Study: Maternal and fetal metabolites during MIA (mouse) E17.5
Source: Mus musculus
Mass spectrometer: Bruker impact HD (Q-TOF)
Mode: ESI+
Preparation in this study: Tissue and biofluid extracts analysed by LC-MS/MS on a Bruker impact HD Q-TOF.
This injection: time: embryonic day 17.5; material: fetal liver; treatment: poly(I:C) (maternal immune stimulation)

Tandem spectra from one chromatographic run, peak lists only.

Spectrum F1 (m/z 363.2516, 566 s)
80.0600 | 0.09
85.0634 | 0.11
151.0754 | 0.08
156.0428 | 0.09
184.0713 | 0.11
221.0046 | 0.09
232.1660 | 0.14
267.2660 | 0.10
276.1110 | 0.15
301.0597 | 0.13
322.2733 | 0.10
325.8462 | 0.11
342.9122 | 0.09
363.2507 | 1.00

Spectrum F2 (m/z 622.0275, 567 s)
184.0746 | 0.09
186.1246 | 0.04
244.9276 | 0.11
247.9332 | 0.04
267.2665 | 0.04
329.9519 | 0.04
331.9586 | 0.06
367.1869 | 0.05
391.9840 | 0.04
439.3470 | 0.25
540.0079 | 0.05
619.4219 | 0.05
620.3928 | 0.05
622.0273 | 1.00

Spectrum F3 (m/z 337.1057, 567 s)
94.0365 | 0.15
95.0846 | 0.10
97.0986 | 0.12
281.2708 | 0.12
293.2552 | 0.13
296.3369 | 0.07
306.9941 | 0.13
314.9310 | 0.09
317.3939 | 0.08
322.9755 | 0.08
326.1428 | 0.09
329.3120 | 0.15
335.2827 | 0.08
337.1062 | 1.00

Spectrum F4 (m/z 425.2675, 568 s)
85.0287 | 0.46
135.0817 | 0.07
144.1025 | 0.07
145.1051 | 0.12
184.0685 | 0.09
225.8185 | 0.08
252.1408 | 0.07
253.0651 | 0.07
275.8986 | 0.07
341.1826 | 0.08
369.3052 | 0.16
382.2166 | 0.07
423.2453 | 0.09
425.2717 | 1.00

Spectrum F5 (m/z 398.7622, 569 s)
109.1484 | 0.16
131.0828 | 0.16
184.0734 | 0.36
265.1321 | 0.16
281.0544 | 0.16
313.2048 | 0.18
332.2131 | 0.20
337.2067 | 1.00
338.2069 | 0.30
339.2191 | 0.77
340.2248 | 0.18
355.2215 | 0.22
357.2342 | 0.44
398.7651 | 0.36

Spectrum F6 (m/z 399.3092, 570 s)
133.0996 | 0.13
184.0729 | 0.46
205.0647 | 0.10
265.2772 | 0.14
319.2025 | 0.11
331.2169 | 0.31
337.2084 | 0.40
338.2117 | 0.11
339.2175 | 0.28
340.2183 | 0.17
355.2181 | 0.11
357.2308 | 0.14
396.7484 | 0.11
399.3072 | 1.00

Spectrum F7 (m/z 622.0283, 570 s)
125.0017 | 0.05
173.0858 | 0.05
184.0746 | 0.47
266.9306 | 0.05
331.9540 | 0.04
393.9767 | 0.05
439.3450 | 0.21
440.3561 | 0.06
503.2682 | 0.04
540.0327 | 0.05
619.3439 | 0.04
619.4423 | 0.11
620.4575 | 0.05
622.0280 | 1.00

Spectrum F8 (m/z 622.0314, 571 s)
184.0732 | 0.77
221.1212 | 0.05
341.3069 | 0.06
393.9695 | 0.05
422.2596 | 0.09
422.7688 | 0.09
423.2525 | 0.05
439.3383 | 0.10
475.9879 | 0.05
540.0064 | 0.06
615.6272 | 0.05
619.3989 | 0.10
619.4420 | 0.14
622.0316 | 1.00

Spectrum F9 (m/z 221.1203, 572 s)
79.0563 | 0.08
81.0683 | 0.09
83.0474 | 0.10
98.9752 | 0.09
112.9874 | 0.09
119.0841 | 0.15
131.0065 | 0.20
133.0894 | 0.09
137.1053 | 0.09
139.0466 | 0.11
149.0150 | 0.27
167.0411 | 0.10
182.0751 | 0.11
221.1214 | 1.00

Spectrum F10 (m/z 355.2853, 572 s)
95.0859 | 0.24
109.1008 | 0.15
123.1174 | 0.23
137.0959 | 0.14
151.1491 | 0.13
155.1434 | 0.18
184.0733 | 0.13
245.2260 | 0.50
263.2384 | 0.70
264.2431 | 0.23
331.3019 | 0.33
337.2743 | 0.44
338.2786 | 0.26
355.2806 | 1.00

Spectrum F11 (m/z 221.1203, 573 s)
95.0815 | 0.07
129.0680 | 0.06
131.0030 | 0.12
131.0818 | 0.17
134.1031 | 0.06
149.0132 | 0.07
175.0269 | 0.05
175.0930 | 0.06
184.1211 | 0.06
193.1047 | 0.08
199.1150 | 0.06
200.0086 | 0.10
211.1167 | 0.08
221.1210 | 1.00

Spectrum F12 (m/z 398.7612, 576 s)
124.9983 | 0.24
143.0823 | 0.22
163.0141 | 0.22
172.1010 | 0.20
175.1142 | 0.25
181.1070 | 0.24
209.1155 | 0.32
331.2272 | 0.22
337.2046 | 0.55
339.2286 | 0.27
343.1953 | 0.22
361.2044 | 0.31
379.2829 | 0.32
398.7608 | 1.00

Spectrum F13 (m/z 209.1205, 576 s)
95.0843 | 0.10
112.9779 | 0.10
121.1090 | 0.14
124.0635 | 0.12
131.0036 | 0.22
146.0062 | 0.09
149.0100 | 0.44
167.0250 | 0.29
172.0708 | 0.11
181.1080 | 0.39
186.9929 | 0.10
200.1134 | 0.16
205.2064 | 0.11
209.1206 | 1.00

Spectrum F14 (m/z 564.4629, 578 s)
149.0105 | 0.04
175.1130 | 0.03
184.0768 | 0.07
209.1200 | 0.05
270.2819 | 0.21
271.2853 | 0.03
282.2762 | 0.03
321.2083 | 0.08
337.2065 | 0.08
386.2609 | 0.20
386.7616 | 0.06
387.2648 | 0.04
561.3194 | 0.03
564.4636 | 1.00

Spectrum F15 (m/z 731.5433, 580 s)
184.0739 | 0.45
185.0770 | 0.03
374.2600 | 0.08
374.7630 | 0.02
377.2669 | 1.00
378.2698 | 0.20
379.2719 | 0.03
551.3987 | 0.04
551.8994 | 0.03

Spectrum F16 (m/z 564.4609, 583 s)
133.1009 | 0.03
175.1121 | 0.03
184.0735 | 0.14
270.2820 | 0.42
271.2842 | 0.09
321.2038 | 0.14
359.2533 | 0.03
408.7929 | 0.04
427.2245 | 0.03
478.3333 | 0.04
546.4459 | 0.03
546.4757 | 0.04
562.3741 | 0.03
564.4632 | 1.00

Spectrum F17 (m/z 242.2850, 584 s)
131.0069 | 0.06
149.0109 | 0.14
149.1927 | 0.07
152.0604 | 0.06
176.1537 | 0.05
197.1278 | 0.17
200.1197 | 0.08
222.1272 | 0.07
242.2878 | 1.00

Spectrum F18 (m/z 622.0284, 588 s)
184.0746 | 0.21
230.0866 | 0.05
267.9474 | 0.07
269.9399 | 0.06
322.2687 | 0.05
351.9646 | 0.06
410.7642 | 0.04
413.9771 | 0.05
455.9804 | 0.05
465.2394 | 0.04
481.3497 | 0.22
539.9930 | 0.05
619.3668 | 0.09
622.0290 | 1.00

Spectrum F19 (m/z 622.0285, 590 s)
184.0748 | 0.12
245.9479 | 0.04
269.9357 | 0.04
290.9304 | 0.05
309.9442 | 0.05
309.9797 | 0.04
331.9496 | 0.04
341.3015 | 0.04
351.9570 | 0.04
413.9803 | 0.04
481.3498 | 0.19
482.3554 | 0.08
540.0063 | 0.08
622.0311 | 1.00

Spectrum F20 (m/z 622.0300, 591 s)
141.0558 | 0.05
184.0736 | 0.13
325.2145 | 0.05
349.9602 | 0.05
413.9777 | 0.05
477.9926 | 0.05
481.3498 | 0.22
484.3688 | 0.06
504.3352 | 0.06
526.3643 | 0.05
558.0276 | 0.07
619.3663 | 0.08
620.3737 | 0.05
622.0309 | 1.00

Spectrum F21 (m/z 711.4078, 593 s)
177.1263 | 0.02
184.0768 | 0.02
219.1799 | 0.05
341.3074 | 0.02
444.2449 | 0.02
503.3701 | 0.02
644.3890 | 0.02
645.3903 | 0.02
655.3427 | 0.05
656.3538 | 0.02
659.9285 | 0.02
708.3624 | 0.02
709.3885 | 0.05
711.4069 | 1.00

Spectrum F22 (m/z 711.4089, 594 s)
111.0248 | 0.01
184.0736 | 0.05
185.0780 | 0.02
219.1750 | 0.01
333.1735 | 0.02
379.7607 | 0.02
503.3848 | 0.02
644.3760 | 0.01
655.3531 | 0.05
656.3625 | 0.02
694.3969 | 0.03
708.5582 | 0.02
709.3990 | 0.04
711.4098 | 1.00

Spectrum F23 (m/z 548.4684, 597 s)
163.1085 | 0.03
184.0703 | 0.03
190.0877 | 0.02
203.1406 | 0.03
216.9849 | 0.02
219.1738 | 0.37
220.1786 | 0.06
270.2801 | 0.40
271.2849 | 0.07
288.3018 | 0.03
389.2047 | 0.02
454.3087 | 0.02
546.2367 | 0.02
548.4680 | 1.00

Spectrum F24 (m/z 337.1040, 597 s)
112.1236 | 0.11
156.9276 | 0.09
221.0620 | 0.06
229.1124 | 0.07
235.9246 | 0.07
237.2194 | 0.07
240.9806 | 0.07
265.0753 | 0.07
304.6857 | 0.11
312.1927 | 0.08
335.1104 | 0.08
335.2241 | 0.07
335.2585 | 0.18
337.1067 | 1.00

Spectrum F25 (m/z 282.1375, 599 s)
201.0851 | 0.14
208.1006 | 0.14
213.7928 | 0.17
215.1182 | 0.17
222.1129 | 0.38
241.1158 | 0.39
241.1908 | 0.14
242.1372 | 0.26
250.1302 | 0.12
252.1280 | 1.00
259.2888 | 0.14
264.1298 | 0.34
265.1790 | 0.13
282.1375 | 0.84

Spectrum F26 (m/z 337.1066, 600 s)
134.1041 | 0.09
137.1243 | 0.08
165.0325 | 0.07
189.0225 | 0.09
193.0830 | 0.06
203.0454 | 0.06
268.9701 | 0.07
283.1641 | 0.07
313.1624 | 0.07
314.1783 | 0.06
321.3240 | 0.09
330.2160 | 0.08
335.2227 | 0.15
337.1058 | 1.00

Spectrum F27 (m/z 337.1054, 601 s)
95.0497 | 0.11
156.1335 | 0.10
161.9817 | 0.11
217.0385 | 0.09
240.0911 | 0.10
315.9217 | 0.12
335.1750 | 0.11
337.1082 | 1.00

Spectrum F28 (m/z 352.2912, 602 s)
85.0834 | 0.07
124.9992 | 0.21
163.0379 | 0.07
174.9801 | 0.08
184.0404 | 0.08
184.0741 | 1.00
215.0841 | 0.08
256.2608 | 0.13
257.1680 | 0.07
264.2690 | 0.62
265.2722 | 0.08
329.1666 | 0.08
331.3009 | 0.24
343.2905 | 0.57

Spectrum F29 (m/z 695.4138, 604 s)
124.9932 | 0.01
184.0740 | 0.07
219.1800 | 0.02
341.1649 | 0.02
367.1961 | 0.14
368.1991 | 0.02
371.2689 | 0.02
597.3046 | 0.02
612.3353 | 0.06
641.3292 | 0.05
642.3441 | 0.02
692.4472 | 0.02
693.4142 | 0.03
695.4163 | 1.00

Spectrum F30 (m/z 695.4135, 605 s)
184.0749 | 0.05
219.1765 | 0.03
301.1817 | 0.02
367.1961 | 0.11
368.2011 | 0.03
371.2595 | 0.03
484.7126 | 0.02
612.3281 | 0.04
641.3242 | 0.04
691.4590 | 0.03
692.4600 | 0.04
693.4014 | 0.03
693.4732 | 0.02
695.4141 | 1.00

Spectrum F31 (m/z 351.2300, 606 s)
96.0891 | 0.07
117.0727 | 0.12
125.0019 | 0.10
139.9924 | 0.08
184.0735 | 1.00
185.0790 | 0.13
256.2623 | 0.12
264.2730 | 0.97
265.2779 | 0.08
287.7123 | 0.08
336.3290 | 0.08
343.2853 | 0.32
343.7861 | 0.10
351.2297 | 0.58

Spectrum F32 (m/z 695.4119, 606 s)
184.0745 | 0.19
219.1847 | 0.03
240.0117 | 0.03
320.3340 | 0.03
367.1992 | 0.03
461.2435 | 0.02
641.3724 | 0.04
642.3312 | 0.03
653.4618 | 0.02
663.6140 | 0.02
679.3718 | 0.03
691.4690 | 0.04
692.4720 | 0.06
695.4109 | 1.00

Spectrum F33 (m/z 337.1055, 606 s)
115.0339 | 0.06
121.1046 | 0.07
143.0104 | 0.05
161.1370 | 0.09
173.0164 | 0.09
181.1595 | 0.07
191.1443 | 0.06
191.9282 | 0.07
245.1736 | 0.09
267.1646 | 0.08
317.6638 | 0.04
323.6593 | 0.05
337.1088 | 1.00

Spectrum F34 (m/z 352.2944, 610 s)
109.0966 | 0.08
124.9985 | 0.20
138.0516 | 0.04
184.0739 | 1.00
185.0771 | 0.10
198.9680 | 0.04
263.8330 | 0.06
264.2693 | 0.88
265.2719 | 0.22
266.2796 | 0.04
269.1670 | 0.04
343.2859 | 0.24
343.7812 | 0.08
344.2913 | 0.08

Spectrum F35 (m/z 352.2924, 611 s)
86.0985 | 0.05
87.0974 | 0.04
96.0777 | 0.04
123.1168 | 0.04
125.0007 | 0.06
166.0594 | 0.05
184.0736 | 1.00
186.0764 | 0.04
264.2691 | 0.52
265.2795 | 0.07
266.2751 | 0.05
331.2961 | 0.05
343.2896 | 0.15
344.2893 | 0.04

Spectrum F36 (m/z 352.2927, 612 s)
77.0037 | 0.05
81.0671 | 0.04
86.0965 | 0.04
125.0008 | 0.12
138.1310 | 0.05
184.0746 | 1.00
185.0821 | 0.05
239.2414 | 0.07
256.2659 | 0.05
264.2705 | 0.66
265.2698 | 0.11
331.3066 | 0.04
343.2903 | 0.11
343.7854 | 0.06

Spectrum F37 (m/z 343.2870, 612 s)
86.0976 | 0.11
107.0843 | 0.16
150.0153 | 0.14
171.0793 | 0.10
184.0730 | 1.00
195.2024 | 0.11
203.1609 | 0.12
222.8408 | 0.11
245.0219 | 0.10
264.2179 | 0.18
264.2725 | 0.37
265.2701 | 0.12
267.9464 | 0.11
341.2447 | 0.11

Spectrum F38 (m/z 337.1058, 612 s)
98.1019 | 0.07
149.1329 | 0.06
167.0138 | 0.07
169.0216 | 0.06
171.0401 | 0.09
181.0815 | 0.07
195.1243 | 0.06
225.0344 | 0.07
287.2370 | 0.08
288.8951 | 0.06
294.9058 | 0.08
332.1899 | 0.06
335.2557 | 0.08
337.1046 | 1.00

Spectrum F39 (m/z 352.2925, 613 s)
86.0987 | 0.04
95.0847 | 0.03
124.9982 | 0.10
184.0466 | 0.04
184.0744 | 1.00
185.0715 | 0.06
224.1748 | 0.03
256.2636 | 0.05
264.2716 | 0.52
265.2672 | 0.08
322.8509 | 0.04
331.3059 | 0.05
343.2869 | 0.19
343.7881 | 0.12

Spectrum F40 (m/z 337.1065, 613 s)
83.0841 | 0.13
140.9818 | 0.14
154.9982 | 0.09
176.0044 | 0.11
184.0842 | 0.13
185.0258 | 0.11
189.0029 | 0.16
193.0381 | 0.09
195.0526 | 0.12
217.0202 | 0.12
269.0861 | 0.12
271.0714 | 0.13
335.2443 | 0.12
337.1079 | 1.00

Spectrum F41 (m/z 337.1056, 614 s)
111.1172 | 0.06
131.0028 | 0.07
152.0739 | 0.07
157.0171 | 0.06
174.9854 | 0.06
189.0037 | 0.08
202.9956 | 0.06
229.0363 | 0.08
245.1085 | 0.07
247.1382 | 0.06
266.2632 | 0.07
277.1783 | 0.06
315.2577 | 0.07
337.1056 | 1.00

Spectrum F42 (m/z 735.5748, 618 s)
86.0955 | 0.03
125.0000 | 0.05
184.0739 | 0.81
185.0762 | 0.07
379.2830 | 1.00
380.2854 | 0.22
381.2909 | 0.04
732.5548 | 0.08
732.6057 | 0.05
733.5623 | 0.03
735.5735 | 0.11

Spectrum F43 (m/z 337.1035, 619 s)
85.0290 | 0.07
135.1152 | 0.07
159.0111 | 0.06
176.0624 | 0.06
186.1965 | 0.08
189.0082 | 0.06
190.9967 | 0.06
203.0060 | 0.06
219.0749 | 0.05
226.8663 | 0.05
273.2543 | 0.07
329.3008 | 0.08
334.9521 | 0.08
337.1020 | 1.00

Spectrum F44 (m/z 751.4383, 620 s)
146.9810 | 0.04
184.0749 | 0.33
339.2198 | 0.04
414.2439 | 0.05
547.4800 | 0.05
576.9016 | 0.06
577.5211 | 0.18
579.5239 | 0.06
748.4390 | 0.05
748.5953 | 0.05
749.4390 | 0.08
749.5113 | 0.04
749.5995 | 0.06
751.4407 | 1.00

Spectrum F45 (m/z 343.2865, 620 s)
85.0946 | 0.09
124.9990 | 0.14
161.0509 | 0.09
175.0074 | 0.09
179.1500 | 0.09
184.0425 | 0.08
184.0748 | 1.00
201.0501 | 0.09
264.2698 | 0.42
265.2726 | 0.12
340.8433 | 0.12
341.2119 | 0.11
341.2704 | 0.13
343.2902 | 0.25

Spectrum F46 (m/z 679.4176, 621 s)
124.9999 | 0.01
164.1010 | 0.01
184.0225 | 0.01
184.0729 | 0.16
185.0701 | 0.03
323.1852 | 0.02
401.2341 | 0.01
478.3362 | 0.01
528.3031 | 0.01
548.4014 | 0.01
596.6689 | 0.01
671.3334 | 0.01
677.4044 | 0.04
679.4185 | 1.00

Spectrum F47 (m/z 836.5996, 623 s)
184.0743 | 1.00
185.0769 | 0.06
651.5328 | 0.04
652.5438 | 0.02
718.5066 | 0.03
818.5880 | 0.03
832.5646 | 0.03
833.5988 | 0.02
834.6010 | 0.05
836.6021 | 0.25

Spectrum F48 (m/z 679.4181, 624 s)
124.9994 | 0.01
163.1068 | 0.01
184.0734 | 0.22
185.0788 | 0.01
219.1728 | 0.02
267.1230 | 0.01
323.1900 | 0.01
528.3174 | 0.01
546.3112 | 0.01
676.4554 | 0.01
676.9222 | 0.01
677.4055 | 0.04
679.4186 | 1.00

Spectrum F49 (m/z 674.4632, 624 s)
163.1128 | 0.18
184.0741 | 1.00
219.1765 | 0.15
267.1244 | 0.62
323.1858 | 0.78
324.1883 | 0.20
433.1898 | 0.19
471.2383 | 0.13
527.3071 | 0.11
545.3142 | 0.50
546.3124 | 0.14
601.3760 | 0.20
671.3998 | 0.11
674.4600 | 0.12

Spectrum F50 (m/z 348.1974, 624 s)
145.0215 | 0.10
175.1441 | 0.10
184.0778 | 0.21
200.8822 | 0.08
204.1467 | 0.08
219.1782 | 0.77
220.1807 | 0.11
263.1296 | 0.09
264.2793 | 0.08
308.0400 | 0.08
317.1398 | 0.08
339.1903 | 0.10
343.3081 | 0.15
348.2000 | 1.00

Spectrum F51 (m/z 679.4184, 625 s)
83.0489 | 0.01
124.9998 | 0.02
184.0738 | 0.38
185.0750 | 0.03
219.1729 | 0.02
323.1805 | 0.01
434.1927 | 0.01
561.8339 | 0.01
676.4153 | 0.01
676.4474 | 0.02
677.3946 | 0.04
679.4180 | 1.00

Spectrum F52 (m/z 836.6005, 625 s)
125.0030 | 0.04
184.0739 | 1.00
185.0772 | 0.04
651.5396 | 0.06
652.5442 | 0.03
678.4753 | 0.03
832.5548 | 0.03
834.5952 | 0.07
836.6033 | 0.34

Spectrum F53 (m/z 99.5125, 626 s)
74.9386 | 0.22
88.5056 | 0.30
97.0114 | 1.00
99.5134 | 0.85

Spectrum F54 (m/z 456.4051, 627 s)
85.0288 | 0.21
91.0365 | 0.04
154.0291 | 0.04
172.0898 | 0.05
184.0737 | 0.19
226.0027 | 0.06
273.1225 | 0.04
308.2424 | 0.04
339.2272 | 0.06
360.2237 | 0.07
381.7474 | 0.05
435.3019 | 0.05
443.8232 | 0.05
456.4034 | 1.00

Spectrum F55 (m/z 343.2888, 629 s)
98.9848 | 0.08
109.0937 | 0.07
125.0015 | 0.06
180.8914 | 0.15
184.0762 | 1.00
185.0771 | 0.17
253.2558 | 0.12
264.2690 | 0.54
265.2797 | 0.07
283.2847 | 0.08
327.2972 | 0.07
341.1916 | 0.08
341.2246 | 0.11
341.2491 | 0.07

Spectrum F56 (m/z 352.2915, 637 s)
81.0664 | 0.07
85.1047 | 0.06
125.0005 | 0.08
125.1275 | 0.05
130.0587 | 0.04
184.0746 | 1.00
185.0589 | 0.06
185.0817 | 0.10
264.2706 | 0.69
265.2784 | 0.16
313.2853 | 0.06
331.3051 | 0.18
343.2879 | 0.26
344.2797 | 0.06

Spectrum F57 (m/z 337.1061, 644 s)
139.0349 | 0.08
185.0094 | 0.07
189.0068 | 0.07
201.0507 | 0.08
239.2349 | 0.07
243.0175 | 0.09
269.0812 | 0.09
281.7040 | 0.07
319.2918 | 0.12
331.1988 | 0.07
332.2271 | 0.12
335.1831 | 0.15
335.2609 | 0.09
337.1038 | 1.00

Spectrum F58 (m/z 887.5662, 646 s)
184.0739 | 0.69
185.0800 | 0.06
341.3024 | 0.27
342.3034 | 0.06
623.4985 | 0.07
625.5171 | 0.24
626.5297 | 0.10
627.5356 | 1.00
628.5372 | 0.40
629.5421 | 0.24
630.5648 | 0.07
884.5557 | 0.12
885.5249 | 0.07
885.6055 | 0.07

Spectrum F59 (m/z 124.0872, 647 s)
115.9615 | 0.07
124.0874 | 1.00

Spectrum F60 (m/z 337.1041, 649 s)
88.0417 | 0.05
97.1031 | 0.06
130.9983 | 0.07
139.1125 | 0.05
175.0862 | 0.08
175.1372 | 0.08
179.1814 | 0.05
188.0616 | 0.08
195.1017 | 0.09
242.2252 | 0.04
306.0582 | 0.04
335.1555 | 0.05
335.2549 | 0.12
337.1071 | 1.00

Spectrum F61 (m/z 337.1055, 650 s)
83.0830 | 0.10
111.1139 | 0.14
169.0168 | 0.08
189.0135 | 0.13
199.0215 | 0.09
203.0242 | 0.08
206.8873 | 0.08
217.0361 | 0.08
263.1578 | 0.09
294.9088 | 0.09
335.1416 | 0.10
335.1628 | 0.10
335.1955 | 0.09
337.1041 | 1.00

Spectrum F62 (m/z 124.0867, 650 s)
80.0484 | 0.37
124.0880 | 1.00

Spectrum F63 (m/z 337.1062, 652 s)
152.9959 | 0.05
189.0068 | 0.08
199.0041 | 0.08
223.1018 | 0.06
232.0574 | 0.08
251.9054 | 0.06
295.9044 | 0.09
303.3069 | 0.05
307.0727 | 0.04
337.1051 | 1.00

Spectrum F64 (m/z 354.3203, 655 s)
117.0751 | 0.11
161.0957 | 0.11
184.0741 | 0.94
185.0784 | 0.14
264.2703 | 0.61
265.2675 | 0.16
313.2998 | 0.37
331.3043 | 0.37
332.3063 | 0.12
343.2831 | 0.53
343.7899 | 0.26
344.2906 | 0.21
349.3157 | 0.16
354.3210 | 1.00

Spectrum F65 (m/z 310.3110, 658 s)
79.0529 | 0.09
100.0731 | 0.09
114.0925 | 0.07
128.1080 | 0.08
184.1743 | 0.10
189.1309 | 0.10
219.2084 | 0.08
238.8823 | 0.10
256.8705 | 0.09
268.3003 | 0.07
273.1842 | 0.07
293.2932 | 0.08
294.2558 | 0.09
310.3093 | 1.00

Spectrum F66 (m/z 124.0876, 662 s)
123.0196 | 0.05
123.0554 | 1.00
123.0896 | 0.13
123.1236 | 0.10
124.0103 | 0.06
124.0381 | 0.05
124.0610 | 0.23
124.0871 | 0.68
124.1200 | 0.08

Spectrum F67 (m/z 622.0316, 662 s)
166.1003 | 0.05
184.0792 | 0.05
216.1690 | 0.05
245.9420 | 0.05
351.9556 | 0.06
393.9688 | 0.06
455.9940 | 0.08
465.3454 | 0.05
529.3308 | 0.05
540.0042 | 0.06
558.0063 | 0.05
619.3649 | 0.11
619.4062 | 0.07
622.0324 | 1.00

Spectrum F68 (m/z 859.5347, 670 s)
86.0951 | 0.04
87.0442 | 0.05
124.9997 | 0.04
184.0731 | 1.00
185.0755 | 0.08
313.2629 | 0.07
341.3099 | 0.04
599.5040 | 0.54
600.5042 | 0.17
601.5169 | 0.04
603.5329 | 0.04
856.5098 | 0.04
856.5829 | 0.18
857.5676 | 0.11

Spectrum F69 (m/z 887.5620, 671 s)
119.0847 | 0.06
184.0753 | 0.37
185.0769 | 0.07
203.1840 | 0.05
283.0176 | 0.06
305.9792 | 0.06
341.3063 | 0.15
625.5225 | 0.09
627.5345 | 1.00
628.4816 | 0.06
628.5365 | 0.42
629.5494 | 0.17
884.6119 | 0.12
885.6031 | 0.06

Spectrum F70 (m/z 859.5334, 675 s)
125.0004 | 0.05
184.0748 | 1.00
185.0789 | 0.09
313.2768 | 0.08
314.2809 | 0.05
599.5026 | 0.49
600.5104 | 0.16
601.5185 | 0.10
603.5309 | 0.04
651.5275 | 0.05
673.5076 | 0.05
856.4744 | 0.04
856.5710 | 0.12
857.5719 | 0.09

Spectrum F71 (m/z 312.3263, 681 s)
88.0784 | 0.13
116.9688 | 0.04
135.0910 | 0.05
139.9872 | 0.11
156.0778 | 0.05
157.1214 | 0.05
175.1155 | 0.05
181.1218 | 0.07
259.1658 | 0.04
271.2849 | 0.06
279.1667 | 0.16
280.1728 | 0.08
310.3065 | 0.10
312.3292 | 1.00

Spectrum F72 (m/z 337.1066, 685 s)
100.0750 | 0.07
250.1809 | 0.07
252.0098 | 0.06
265.0865 | 0.13
288.8767 | 0.08
296.9127 | 0.07
318.3483 | 0.11
335.2305 | 0.06
337.1031 | 1.00

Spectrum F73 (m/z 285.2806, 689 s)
83.0714 | 0.13
97.1009 | 0.08
117.0934 | 0.10
149.1300 | 0.11
167.1456 | 0.08
203.8846 | 0.10
204.8727 | 0.11
213.1379 | 0.08
233.9026 | 0.10
235.8870 | 0.10
243.2889 | 0.10
261.8973 | 0.15
263.8995 | 0.09
285.2819 | 1.00

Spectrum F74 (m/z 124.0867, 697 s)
116.9701 | 0.11
124.0870 | 1.00

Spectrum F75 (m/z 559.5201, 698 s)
87.0436 | 0.03
117.0935 | 0.02
184.0765 | 0.01
206.1471 | 0.02
233.0535 | 0.02
247.8244 | 0.02
401.2886 | 0.02
421.2672 | 0.02
476.9709 | 0.02
478.3189 | 0.02
556.3340 | 0.02
557.3660 | 0.02
557.9050 | 0.02
559.5179 | 1.00

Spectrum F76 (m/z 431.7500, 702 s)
86.0957 | 0.51
163.0185 | 1.00
166.9984 | 0.32
179.0017 | 0.38
184.0727 | 0.71
189.0056 | 0.41
191.0036 | 0.46
209.0097 | 0.22
229.0327 | 0.25
233.0855 | 0.28
237.0378 | 0.40
382.1746 | 0.47
385.1737 | 0.24
429.2837 | 0.44

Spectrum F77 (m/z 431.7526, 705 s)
87.0988 | 0.51
124.9993 | 0.91
142.9832 | 0.54
184.0587 | 0.43
184.0766 | 1.00
189.0007 | 0.59
199.0332 | 0.40
211.0232 | 0.40
217.0246 | 0.59
219.0364 | 0.40
233.0811 | 0.58
271.1007 | 0.42
382.1731 | 0.94
429.3211 | 0.46

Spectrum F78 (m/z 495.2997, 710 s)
92.0558 | 0.01
171.1181 | 0.01
215.9562 | 0.01
283.1802 | 0.01
293.9910 | 0.01
302.7317 | 0.01
307.9238 | 0.01
341.7632 | 0.01
416.3266 | 0.01
465.7932 | 0.01
475.3235 | 0.01
493.3971 | 0.01
493.5491 | 0.01
495.3003 | 1.00

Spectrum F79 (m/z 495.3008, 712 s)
151.1495 | 0.02
173.0983 | 0.02
175.1340 | 0.02
184.0729 | 0.03
197.0897 | 0.02
240.8487 | 0.02
254.2876 | 0.04
321.1125 | 0.03
352.9758 | 0.02
373.9261 | 0.02
381.3300 | 0.02
454.8890 | 0.02
493.6640 | 0.02
495.2987 | 1.00

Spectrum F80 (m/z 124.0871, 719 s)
80.0473 | 0.09
124.0877 | 1.00

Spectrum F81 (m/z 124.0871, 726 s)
116.9737 | 0.11
124.0862 | 1.00

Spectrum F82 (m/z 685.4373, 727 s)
87.0431 | 0.04
117.0962 | 0.02
184.0747 | 0.01
200.1242 | 0.02
291.2110 | 0.01
496.2415 | 0.01
496.2757 | 0.03
552.3365 | 0.01
608.3940 | 0.02
609.4131 | 0.02
664.4548 | 0.02
665.4687 | 0.03
683.4638 | 0.02
685.4348 | 1.00

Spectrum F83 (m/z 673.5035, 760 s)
184.0699 | 0.06
233.1772 | 0.02
261.1705 | 0.02
335.2143 | 0.03
339.2963 | 0.02
360.2188 | 0.02
522.5137 | 0.02
595.9872 | 0.02
669.9318 | 0.07
670.4444 | 0.03
670.9656 | 0.02
671.3377 | 0.02
671.4819 | 0.12
673.5014 | 1.00

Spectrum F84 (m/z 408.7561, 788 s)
86.0949 | 0.30
153.9861 | 0.26
159.0139 | 0.31
163.0104 | 0.29
172.9964 | 0.27
184.0758 | 0.93
189.0031 | 0.30
190.0116 | 0.30
203.0254 | 0.39
239.2367 | 0.34
337.1711 | 1.00
339.1685 | 0.50
367.1920 | 0.30
399.3485 | 0.36

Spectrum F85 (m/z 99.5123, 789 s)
82.0646 | 0.11
97.0100 | 1.00
98.0055 | 0.19
99.5138 | 0.30

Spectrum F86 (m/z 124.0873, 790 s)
115.9622 | 0.32
124.0854 | 1.00

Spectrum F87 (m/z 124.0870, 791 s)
123.0523 | 0.24
123.0909 | 0.11
124.0365 | 0.11
124.0578 | 0.13
124.0885 | 1.00

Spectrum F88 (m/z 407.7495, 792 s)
86.0983 | 0.17
124.9952 | 0.19
163.0166 | 0.21
174.9900 | 0.19
181.0312 | 0.16
184.0746 | 0.54
189.0057 | 0.40
199.0304 | 0.17
203.0211 | 0.26
334.1679 | 0.17
337.1701 | 1.00
339.1653 | 0.35
405.1774 | 0.15
407.7435 | 0.25

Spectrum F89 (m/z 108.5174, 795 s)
88.0050 | 0.23
97.0095 | 0.78
98.0137 | 1.00
106.0161 | 0.21

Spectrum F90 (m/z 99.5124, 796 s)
79.9974 | 0.03
88.0042 | 0.28
89.0023 | 0.05
91.0058 | 0.07
92.9492 | 0.06
93.0038 | 0.04
97.0098 | 1.00
97.0535 | 0.05
98.0060 | 0.10

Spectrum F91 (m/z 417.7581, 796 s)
124.9984 | 0.53
143.0002 | 0.61
163.0193 | 1.00
181.0292 | 0.50
184.0746 | 0.83
189.0042 | 0.49
313.1496 | 0.47
331.1878 | 0.61
333.1734 | 0.71
334.1684 | 0.86
357.2386 | 0.52
367.2005 | 0.53
369.2011 | 0.50
395.7500 | 0.58
